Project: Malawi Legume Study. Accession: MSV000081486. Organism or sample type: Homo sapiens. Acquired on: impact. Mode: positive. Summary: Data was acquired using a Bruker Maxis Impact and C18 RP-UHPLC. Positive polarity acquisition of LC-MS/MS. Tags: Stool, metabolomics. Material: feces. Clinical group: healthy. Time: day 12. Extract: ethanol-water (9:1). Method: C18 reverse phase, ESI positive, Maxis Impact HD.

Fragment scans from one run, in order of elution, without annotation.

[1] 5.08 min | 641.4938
INTENSE (above 30% of base peak): [163.0153,195.9016,339.7055,350.0543,378.0692,386.7681,389.2163,407.0115,442.8704,545.9447]

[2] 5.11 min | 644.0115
INTENSE (above 30% of base peak): [644.0090]
MODERATE (5-30%): [133.0885,337.2173,391.9707,450.4409,580.9884,602.0266,627.0875,641.0441,641.4990]

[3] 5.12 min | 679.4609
INTENSE (above 30% of base peak): [679.4640]
MODERATE (5-30%): [99.9883,123.0456,266.0667,311.1219,486.7919,538.5215,539.5149,576.9416,613.8281]

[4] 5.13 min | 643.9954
INTENSE (above 30% of base peak): [222.9655,302.3143,335.0353,399.8260,551.1161,588.9656,602.0208,641.0107,641.5282]
MODERATE (5-30%): [505.3648]

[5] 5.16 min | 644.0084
INTENSE (above 30% of base peak): [644.0134]
MODERATE (5-30%): [339.2377,450.6797,467.3289,561.6837,602.0479,622.0093,625.2255,640.9925,641.2904]

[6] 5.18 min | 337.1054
INTENSE (above 30% of base peak): [337.1051]
MODERATE (5-30%): [128.9831,144.9784,228.0766,241.1176,242.9344,261.0226,269.0389,292.1919,313.0043]

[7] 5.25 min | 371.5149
INTENSE (above 30% of base peak): [229.9187,247.9367,264.2646,268.2639,280.9774,318.9919,349.0024,349.9110,357.9874,359.0002]

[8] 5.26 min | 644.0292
INTENSE (above 30% of base peak): [166.0919,304.8741,384.0372,459.9960,466.8630,577.9286,582.0159,628.2662,641.0128,641.3033]

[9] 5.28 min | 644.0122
INTENSE (above 30% of base peak): [644.0073]
MODERATE (5-30%): [173.0250,328.9123,454.5300,532.6314,559.0348,582.0153,596.5198,602.0059,641.0153]

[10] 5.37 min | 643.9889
INTENSE (above 30% of base peak): [305.6862,313.2749,359.7136,375.0008,499.0749,565.3027,599.1501,641.0279,641.2100,641.3441]

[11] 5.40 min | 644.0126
INTENSE (above 30% of base peak): [644.0085]
MODERATE (5-30%): [174.0753,234.8597,327.7299,353.1817,413.2752,509.2011,602.0149,637.9797,641.0039]

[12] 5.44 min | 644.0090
INTENSE (above 30% of base peak): [644.0096]
MODERATE (5-30%): [115.0314,136.9202,166.0901,228.9786,275.8459,317.0573,452.8471,509.1089,641.0142]

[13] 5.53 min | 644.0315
INTENSE (above 30% of base peak): [250.9523,343.7430,419.1148,441.0201,452.8970,492.0174,517.4601,582.0474,592.3668,641.4995]

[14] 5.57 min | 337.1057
INTENSE (above 30% of base peak): [337.1032]
MODERATE (5-30%): [90.9772,121.0695,191.1769,218.0417,249.1478,285.8589,299.1382,304.1259,321.1058]

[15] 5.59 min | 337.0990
INTENSE (above 30% of base peak): [337.1031]
MODERATE (5-30%): [152.9852,206.9225,251.2425,257.1258,283.1076,305.1295,309.1933,314.2023,331.2150]

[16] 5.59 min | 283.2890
INTENSE (above 30% of base peak): [136.0122,154.9412,205.1926,210.2159,242.1488,248.1987,248.2598,252.2700,253.2639,279.1344]

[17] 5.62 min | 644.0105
INTENSE (above 30% of base peak): [644.0121]
MODERATE (5-30%): [226.9767,243.0274,317.0671,361.1030,413.2413,434.2642,602.0267,603.0359,641.0048]

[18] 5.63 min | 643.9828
INTENSE (above 30% of base peak): [127.0539,154.9293,370.1359,440.9162,465.2259,467.5288,593.2797,599.7441,641.5044,642.3087]

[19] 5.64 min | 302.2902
INTENSE (above 30% of base peak): [282.2799,283.2877]
MODERATE (5-30%): [228.1489,252.2648,253.2711,265.2696,284.2893]
FAINT (below 5%): [81.0655,83.0482,275.1212]

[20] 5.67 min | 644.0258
INTENSE (above 30% of base peak): [344.7361,373.1929,433.9345,463.2662,465.9666,495.0813,582.0307,601.0573,603.0436,608.8391]

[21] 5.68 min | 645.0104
INTENSE (above 30% of base peak): [127.0375,178.1161,317.0651,318.0664,341.2023,350.8507,449.5268,459.8874,468.7836,580.5012]

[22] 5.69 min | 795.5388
INTENSE (above 30% of base peak): [795.5422]
FAINT (below 5%): [184.0754,216.0043,217.1389,360.9749,460.0891,504.0724,558.7698,623.0639,641.2383]

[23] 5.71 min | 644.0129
INTENSE (above 30% of base peak): [644.0093]
MODERATE (5-30%): [448.1801,602.0232,641.0095]
FAINT (below 5%): [286.9892,337.9962,399.0323,408.8660,587.4224,642.3007]

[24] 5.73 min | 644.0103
INTENSE (above 30% of base peak): [644.0083]
MODERATE (5-30%): [207.0024,280.2451,317.0649,421.2458,502.0386,540.2746,558.7242,607.7943,614.0064]

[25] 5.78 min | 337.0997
INTENSE (above 30% of base peak): [337.1030]
MODERATE (5-30%): [165.1248,181.1168,221.1212,224.0468,235.0053,244.9787,268.9727,283.9344,329.8144]

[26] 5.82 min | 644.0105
INTENSE (above 30% of base peak): [644.0136]
MODERATE (5-30%): [206.9729,208.9951,251.9931,317.0623,373.1178,459.0215,555.3316,579.9482,641.0026]

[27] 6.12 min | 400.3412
INTENSE (above 30% of base peak): [85.0270]
MODERATE (5-30%): [185.1583,245.0410,293.1465,321.2236,356.1561,359.2526,371.9783,380.7788,382.0132]

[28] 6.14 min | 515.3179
INTENSE (above 30% of base peak): [104.1055,459.2477,515.3184]
MODERATE (5-30%): [86.0946,88.0992,241.1105,284.1640,460.2519,513.3082,513.8115]

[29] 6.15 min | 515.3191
INTENSE (above 30% of base peak): [104.1072,459.2495,515.3187]
MODERATE (5-30%): [146.9841,260.9237,268.1180,313.2769,460.2524,513.2713,513.8156]

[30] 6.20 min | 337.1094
INTENSE (above 30% of base peak): [337.1072]
MODERATE (5-30%): [126.0309,180.0652,229.9775,232.9214,263.0768,272.1924,282.8625,286.1347,302.2036]

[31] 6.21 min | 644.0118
INTENSE (above 30% of base peak): [644.0123]
MODERATE (5-30%): [174.8817,264.0943,317.0626,332.6963,416.6527,484.7485,569.1948,622.0111,641.4169]

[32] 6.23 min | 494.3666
INTENSE (above 30% of base peak): [104.1073,184.0738]
MODERATE (5-30%): [124.9992,185.0775,258.1122,478.3257]
FAINT (below 5%): [86.0952]

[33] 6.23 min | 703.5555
INTENSE (above 30% of base peak): [184.0728,185.0734]
MODERATE (5-30%): [86.0978,245.8781,340.3246,566.5543,644.0125,660.1671,662.4618,701.5128]

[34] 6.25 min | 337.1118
INTENSE (above 30% of base peak): [97.0982,181.0018,215.9087,252.9847,294.0057,298.0350,303.1436,331.2168,332.0187,335.3103]

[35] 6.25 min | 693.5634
INTENSE (above 30% of base peak): [534.5221,552.5341,553.5338]
MODERATE (5-30%): [296.2501,326.3054,393.9316,551.5015,554.5617,562.9934,638.4943]

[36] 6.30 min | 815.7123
INTENSE (above 30% of base peak): [184.0723]
MODERATE (5-30%): [174.0317,190.9655,197.0119,235.1405,265.2813,304.0358,485.1656,552.5162,553.5386]

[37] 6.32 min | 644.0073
INTENSE (above 30% of base peak): [644.0154]
MODERATE (5-30%): [104.1094,158.0872,345.2332,375.2469,383.0660,517.9330,604.6334,623.8888,641.0042]

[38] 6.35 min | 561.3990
INTENSE (above 30% of base peak): [561.3990]
MODERATE (5-30%): [104.1067,199.8997,213.0968,367.3295,436.3552,490.2185,518.2694,519.2838,544.5732]

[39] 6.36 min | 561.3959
INTENSE (above 30% of base peak): [561.3947]
MODERATE (5-30%): [81.0725,214.0445,290.1223,297.9825,304.9060,321.0011,353.0060,367.1075,498.0170]

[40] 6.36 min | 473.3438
INTENSE (above 30% of base peak): [473.3434]
MODERATE (5-30%): [160.0530,236.8482,251.0451,277.3270,292.8757,396.9907,420.0232,454.7718,471.3557]

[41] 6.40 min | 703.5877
INTENSE (above 30% of base peak): [184.0728]
MODERATE (5-30%): [185.0823,250.9460,277.0200,377.9548,452.8145,515.0043,566.5365,633.8575,644.0265]

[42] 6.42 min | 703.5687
INTENSE (above 30% of base peak): [184.0744]
MODERATE (5-30%): [124.9964,233.1466,271.1540,561.5054,566.5475,566.5845,644.0141,648.6483,703.5768]

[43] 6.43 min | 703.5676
INTENSE (above 30% of base peak): [184.0734]
MODERATE (5-30%): [124.9969,322.3154,421.7319,565.2039,566.5565,610.9020,622.0225,645.0474,701.5369]

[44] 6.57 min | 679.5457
INTENSE (above 30% of base peak): [537.4842,538.5172,539.5316,679.5422]
MODERATE (5-30%): [266.2886,520.5120,536.5443,538.4450,677.3375,677.5635]

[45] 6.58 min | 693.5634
INTENSE (above 30% of base peak): [308.2892,552.5305]
MODERATE (5-30%): [111.1144,326.3093,534.5272,551.5220,553.4936,553.5387,691.5540,693.5713]

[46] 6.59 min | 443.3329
INTENSE (above 30% of base peak): [443.3357]
MODERATE (5-30%): [85.0281,177.9113,217.1641,243.0593,263.1278,394.1175,428.1331]
FAINT (below 5%): [172.9453,423.4137]

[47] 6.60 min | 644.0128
INTENSE (above 30% of base peak): [644.0120]
MODERATE (5-30%): [208.1251,226.9356,360.1585,369.2088,386.8044,424.1947,428.8657,489.3202,508.5138]

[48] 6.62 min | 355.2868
INTENSE (above 30% of base peak): [79.0515,85.1019,95.0153,112.0159,117.0627,133.0836,263.2340,298.9110,338.3505,348.1172]

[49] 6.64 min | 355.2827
INTENSE (above 30% of base peak): [355.2810]
MODERATE (5-30%): [95.0869,105.0320,157.1193,263.2383,264.2455,280.1028,332.3062,337.2722,353.3432]

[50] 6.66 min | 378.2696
INTENSE (above 30% of base peak): [378.2726]
MODERATE (5-30%): [136.9306,204.9773,299.1075,309.1972,309.9027,337.2084,349.2267,375.1622,376.2797]

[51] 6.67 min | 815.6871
INTENSE (above 30% of base peak): [184.0759]
MODERATE (5-30%): [552.5321,553.5730,815.6864]
FAINT (below 5%): [185.0786]

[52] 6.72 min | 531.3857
INTENSE (above 30% of base peak): [531.3884]
FAINT (below 5%): [154.0743,265.2731,312.9311,357.0612,398.9295,431.2160,435.2412,460.1701,517.2297]

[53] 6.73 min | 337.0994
INTENSE (above 30% of base peak): [86.1066,123.0562,129.1365,195.1138,242.1393,251.9190,267.8573,308.1966,314.8552,315.1028]

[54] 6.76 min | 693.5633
INTENSE (above 30% of base peak): [552.5351,553.5386]
MODERATE (5-30%): [184.0692,302.9263,395.1591,534.5273,535.5176,549.4796,554.5406,693.5573]

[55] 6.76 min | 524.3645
INTENSE (above 30% of base peak): [184.0719,341.3054]
MODERATE (5-30%): [88.0394,184.1059,185.0765,348.0703,353.3090,421.2674,522.1974,522.3775]

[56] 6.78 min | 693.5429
INTENSE (above 30% of base peak): [552.5358]
MODERATE (5-30%): [308.2906,340.3255,534.5262,550.5198,552.4645,553.5443,554.5419,556.3927,659.0396]

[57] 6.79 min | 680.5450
INTENSE (above 30% of base peak): [538.5192,539.5266]
MODERATE (5-30%): [155.9578,256.1624,517.0923,521.5021,536.5331,537.4886,540.5364,680.5444]

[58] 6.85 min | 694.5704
INTENSE (above 30% of base peak): [552.5353]
MODERATE (5-30%): [326.3054,340.3253,550.5292,552.4672,553.5369,597.3911,652.0110,691.5366,694.5662]

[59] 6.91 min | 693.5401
INTENSE (above 30% of base peak): [552.5325]
MODERATE (5-30%): [284.2941,322.3116,326.3046,408.4612,535.5228,550.5305,551.5095,553.5396,554.5515]

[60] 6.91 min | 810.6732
INTENSE (above 30% of base peak): [184.0735]
MODERATE (5-30%): [124.9996,264.2655,404.7888,552.5386,553.5450,630.6197,654.2100,712.0751,806.6301]

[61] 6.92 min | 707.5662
INTENSE (above 30% of base peak): [184.0712]
MODERATE (5-30%): [185.0775,338.8756,340.3260,523.4604,566.5632,568.5610,704.5753,705.5654,707.5695]

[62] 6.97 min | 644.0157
INTENSE (above 30% of base peak): [644.0106]
MODERATE (5-30%): [315.0058,342.8619,351.1616,423.8286,475.1405,508.4936,520.2493,537.1101,592.7593]

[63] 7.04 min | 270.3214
INTENSE (above 30% of base peak): [86.0110,123.1156,144.1061,169.1948,171.0835,223.9863,230.1284,230.2182,234.0368,267.1582]

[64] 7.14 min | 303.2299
INTENSE (above 30% of base peak): [303.2273]
MODERATE (5-30%): [119.0822,145.0724,222.9763]
FAINT (below 5%): [190.9603,301.0911]

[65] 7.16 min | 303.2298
INTENSE (above 30% of base peak): [303.2276]
MODERATE (5-30%): [80.9506,109.0986,113.0609,127.1425,219.0639,262.1227,264.1253]
FAINT (below 5%): [121.0996,164.0773]

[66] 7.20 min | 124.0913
INTENSE (above 30% of base peak): [97.0258,113.9608,115.9645]

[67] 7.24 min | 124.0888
INTENSE (above 30% of base peak): [124.0869]
FAINT (below 5%): [83.0600]

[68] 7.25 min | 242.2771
INTENSE (above 30% of base peak): [85.0990,97.0911,181.0074,233.2277,240.1169]

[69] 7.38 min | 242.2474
INTENSE (above 30% of base peak): [83.0389,85.0627,85.0992,107.9665]

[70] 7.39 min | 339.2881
INTENSE (above 30% of base peak): [337.1081,339.2852]
MODERATE (5-30%): [83.0853,153.1351,179.0590,247.1394,295.0354,319.3490,336.9822,337.1718]

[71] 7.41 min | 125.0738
INTENSE (above 30% of base peak): [102.9676,115.9651,116.9719,125.0748]
MODERATE (5-30%): [84.9428]

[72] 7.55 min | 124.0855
INTENSE (above 30% of base peak): [124.0875]
MODERATE (5-30%): [107.0603,116.9753]

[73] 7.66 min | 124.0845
INTENSE (above 30% of base peak): [124.0861]
MODERATE (5-30%): [123.0934,124.0508]

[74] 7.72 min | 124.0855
INTENSE (above 30% of base peak): [124.0862]
MODERATE (5-30%): [123.0568,123.0927]
FAINT (below 5%): [124.0649]

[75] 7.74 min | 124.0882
INTENSE (above 30% of base peak): [124.0868]
MODERATE (5-30%): [83.0603]

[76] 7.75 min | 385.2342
INTENSE (above 30% of base peak): [385.2359]
MODERATE (5-30%): [84.0830,111.1207,143.0034,163.1422,184.8946,245.1206,289.1325,338.3444,383.2989]

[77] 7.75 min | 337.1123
INTENSE (above 30% of base peak): [104.0077,164.0869,185.0282,187.8846,218.8739,225.2162,294.3096,296.3256,329.3180,335.2030]

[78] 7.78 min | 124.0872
INTENSE (above 30% of base peak): [124.0865]
FAINT (below 5%): [84.9620]

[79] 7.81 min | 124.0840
INTENSE (above 30% of base peak): [124.0865]
MODERATE (5-30%): [83.0596]
FAINT (below 5%): [102.9560,105.9516,114.9539,116.9704]

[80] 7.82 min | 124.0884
INTENSE (above 30% of base peak): [124.0865]
MODERATE (5-30%): [115.9626]
FAINT (below 5%): [116.9713]

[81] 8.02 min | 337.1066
INTENSE (above 30% of base peak): [80.9458,97.0959,135.0078,255.1252,259.9690,324.3239,335.3132]

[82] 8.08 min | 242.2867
INTENSE (above 30% of base peak): [97.1014,114.9522,197.1264,202.8975]

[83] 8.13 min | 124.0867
INTENSE (above 30% of base peak): [124.0868]
FAINT (below 5%): [107.0579]

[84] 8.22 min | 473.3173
INTENSE (above 30% of base peak): [249.0655,361.1929,417.2493,473.3227]
MODERATE (5-30%): [106.9499,250.0815,275.1641,305.1306,362.1926,431.0817]

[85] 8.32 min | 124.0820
INTENSE (above 30% of base peak): [83.0590,96.0430,102.9569,106.0680,108.0526]

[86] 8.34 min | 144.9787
INTENSE (above 30% of base peak): [121.9649,144.9823]
MODERATE (5-30%): [117.9780,121.9411,122.9675,131.9610]
FAINT (below 5%): [123.8762]

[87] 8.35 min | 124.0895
INTENSE (above 30% of base peak): [124.0865]
FAINT (below 5%): [83.0572,84.0450,95.0567,101.9474,107.0478,115.9659]

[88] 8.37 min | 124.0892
INTENSE (above 30% of base peak): [124.0867]
FAINT (below 5%): [107.0600,116.9716]

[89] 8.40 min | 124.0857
INTENSE (above 30% of base peak): [124.0860]
FAINT (below 5%): [115.9409,115.9661]

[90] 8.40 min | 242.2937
INTENSE (above 30% of base peak): [85.1038,115.0409,184.8890]

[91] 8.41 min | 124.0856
INTENSE (above 30% of base peak): [124.0869]
FAINT (below 5%): [83.0609,84.0566,107.0618,113.9647,115.9601,116.9728,119.9610]

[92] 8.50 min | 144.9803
INTENSE (above 30% of base peak): [121.9659]
MODERATE (5-30%): [131.9604]

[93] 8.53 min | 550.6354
INTENSE (above 30% of base peak): [550.6304]
MODERATE (5-30%): [298.3463,299.3435,315.6627,342.7873,403.7603,548.0488]
FAINT (below 5%): [230.8936,252.8849,348.8057]

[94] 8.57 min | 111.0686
INTENSE (above 30% of base peak): [88.0042,89.0021,97.0088,98.0077,106.0154,107.0109]
MODERATE (5-30%): [94.0286,100.0140,102.9601]

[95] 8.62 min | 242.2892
INTENSE (above 30% of base peak): [85.0990,112.1109,160.0952,161.9715,176.1086,187.1071]

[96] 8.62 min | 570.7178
INTENSE (above 30% of base peak): [570.7211]
MODERATE (5-30%): [186.8949,193.0822,200.9584,244.1663,319.1930,521.7706,532.8323,567.4611,568.5599]

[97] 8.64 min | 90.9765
INTENSE (above 30% of base peak): [88.0070]

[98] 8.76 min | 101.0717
INTENSE (above 30% of base peak): [101.0703]
MODERATE (5-30%): [88.9929]

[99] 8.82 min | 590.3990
INTENSE (above 30% of base peak): [264.2715,576.5766,587.5472,588.5500,590.4017]
MODERATE (5-30%): [236.2382,252.8793,352.8016,456.8402,478.7519]

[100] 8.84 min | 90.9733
INTENSE (above 30% of base peak): [78.9985,87.9913]

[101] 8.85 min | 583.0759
INTENSE (above 30% of base peak): [146.9165,148.9337,255.1039,280.2555,299.1375,436.7733,556.3290,558.0281,564.5730,566.5858]

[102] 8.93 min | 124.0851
INTENSE (above 30% of base peak): [124.0866]
FAINT (below 5%): [83.0622,84.0457,115.9659,116.9703]

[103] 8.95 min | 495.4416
INTENSE (above 30% of base peak): [158.9649,495.4371]
MODERATE (5-30%): [90.9755,184.8866,284.8022,284.8197,302.8211,453.3362,478.4703,489.8043]

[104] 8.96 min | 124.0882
INTENSE (above 30% of base peak): [124.0869]
FAINT (below 5%): [102.9578,107.0633,115.9573]

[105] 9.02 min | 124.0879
INTENSE (above 30% of base peak): [124.0865]
FAINT (below 5%): [83.0600,116.9755]

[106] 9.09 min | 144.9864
INTENSE (above 30% of base peak): [121.9659]
MODERATE (5-30%): [123.9648,131.9616]

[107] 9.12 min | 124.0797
INTENSE (above 30% of base peak): [82.0613,83.0586,84.0543]

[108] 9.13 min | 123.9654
INTENSE (above 30% of base peak): [83.0591,84.0439,98.0565,123.9657]
MODERATE (5-30%): [82.0655,95.0514,107.0493,116.9694]

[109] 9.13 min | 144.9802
INTENSE (above 30% of base peak): [121.9658,144.9828]
MODERATE (5-30%): [123.9644,131.9618]

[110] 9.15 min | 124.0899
INTENSE (above 30% of base peak): [124.0866]
FAINT (below 5%): [83.0402,96.0750]

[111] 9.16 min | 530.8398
INTENSE (above 30% of base peak): [90.9760,226.9514]
MODERATE (5-30%): [80.9474,88.0474,107.9616,158.9638,184.8649,191.9032,297.0004,490.9834]

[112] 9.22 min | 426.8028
INTENSE (above 30% of base peak): [90.9757]
MODERATE (5-30%): [107.9625,165.0921,173.1331,188.9102,191.1164,226.9499,358.1990,358.9420,401.3490]

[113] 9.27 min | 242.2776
INTENSE (above 30% of base peak): [85.0983,107.9697,116.9696,155.1874,160.0886,184.8875,197.1121,212.0912]

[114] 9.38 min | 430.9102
INTENSE (above 30% of base peak): [226.9523]
MODERATE (5-30%): [90.9755,158.9658,165.0895,184.8863,355.3361,362.9252,429.2800,429.3156,429.3725]

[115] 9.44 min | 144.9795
INTENSE (above 30% of base peak): [121.9653]
MODERATE (5-30%): [131.9609,144.9825]

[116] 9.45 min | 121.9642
INTENSE (above 30% of base peak): [121.9665]
MODERATE (5-30%): [109.5143]

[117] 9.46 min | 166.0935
INTENSE (above 30% of base peak): [124.0874,125.0698]
MODERATE (5-30%): [83.0594,84.0462,102.9571,107.0594,124.0645,126.0666,148.0601,148.0889]

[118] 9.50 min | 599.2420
INTENSE (above 30% of base peak): [146.9118,184.8895,232.9104,531.2524,599.2464]
MODERATE (5-30%): [87.0392,162.9072,180.9173,532.2746,549.2523]
